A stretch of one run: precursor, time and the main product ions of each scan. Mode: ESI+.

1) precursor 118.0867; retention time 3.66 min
118.086	999
91.056	125

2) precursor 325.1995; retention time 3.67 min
273.150	999
153.057	950
309.225	914
265.098	877
180.138	792
308.245	780
285.284	767
167.067	743
315.127	743
192.099	731
197.141	731
269.117	731
283.306	731
167.106	707
233.153	707
249.189	707
187.115	694
109.105	682
323.189	682
309.167	633
145.046	621
213.155	621

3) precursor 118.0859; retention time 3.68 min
118.086	999
81.685	38

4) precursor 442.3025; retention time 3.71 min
442.298	999
233.078	847
423.195	703
407.205	639
121.105	591
425.240	543
177.114	536
183.109	512
197.010	512
173.134	488
199.151	488
175.133	471
379.206	471
315.082	464
143.103	456
121.068	448
299.230	448
390.229	448
440.279	448
321.815	431
184.136	424
332.113	424

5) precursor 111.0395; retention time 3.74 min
97.028	999
88.024	950
99.012	839

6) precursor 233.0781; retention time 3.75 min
233.081	999
182.080	259
123.047	249
159.064	245
173.079	232
197.125	221
105.002	218
217.109	207
97.063	204
124.081	197
223.093	180
147.957	166
106.087	149
110.069	128
189.124	128
218.120	124
155.075	118
181.127	83
157.124	66

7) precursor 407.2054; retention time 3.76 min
407.204	999
252.129	700
260.105	517
139.117	455
231.164	455
167.067	449
242.163	435
289.165	421
205.134	408
243.120	408
343.307	394
332.070	367
245.150	353
339.216	347
123.080	340
133.097	340
277.153	340
239.089	333
370.133	333
387.164	333
355.191	326
387.228	326

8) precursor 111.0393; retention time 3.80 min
99.947	999
87.004	950
82.023	938
88.025	876
79.017	679
97.031	259
99.013	173

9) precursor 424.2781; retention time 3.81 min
424.283	999
156.074	927
209.160	812
331.197	801
245.111	759
422.251	708
179.064	676
158.082	656
219.084	645
378.285	645
101.067	635
242.111	635
269.150	624
405.250	624
347.211	614
165.056	603
116.991	593
177.099	593
335.666	562
391.242	562
173.118	531
160.156	510

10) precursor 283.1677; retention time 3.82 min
107.050	999
147.080	682
283.170	595
264.067	523
273.101	516
163.070	491
239.156	491
189.125	460
265.134	460
185.777	444
162.099	436
265.260	420
247.126	404
207.100	373
191.109	349
237.073	349
119.101	341
245.080	301
265.182	301
165.087	293
256.208	285
281.149	262

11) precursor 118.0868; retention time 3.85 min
118.087	999
99.945	271

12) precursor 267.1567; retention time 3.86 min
267.158	999
221.196	351
233.114	326
250.147	306
149.088	301
172.045	291
249.149	266
207.052	261
257.119	256
258.082	241
143.065	236
183.096	236
145.101	201
239.058	201
109.101	186
180.061	186
89.865	171
192.102	166
209.108	141
107.111	130
227.971	95

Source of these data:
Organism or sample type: Homo sapiens
MS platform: maXis
Clinical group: healthy
Extract: ethanol-water (1:1)
Method: C18 reverse phase, ESI positive, maXis
Material: skin swab
Data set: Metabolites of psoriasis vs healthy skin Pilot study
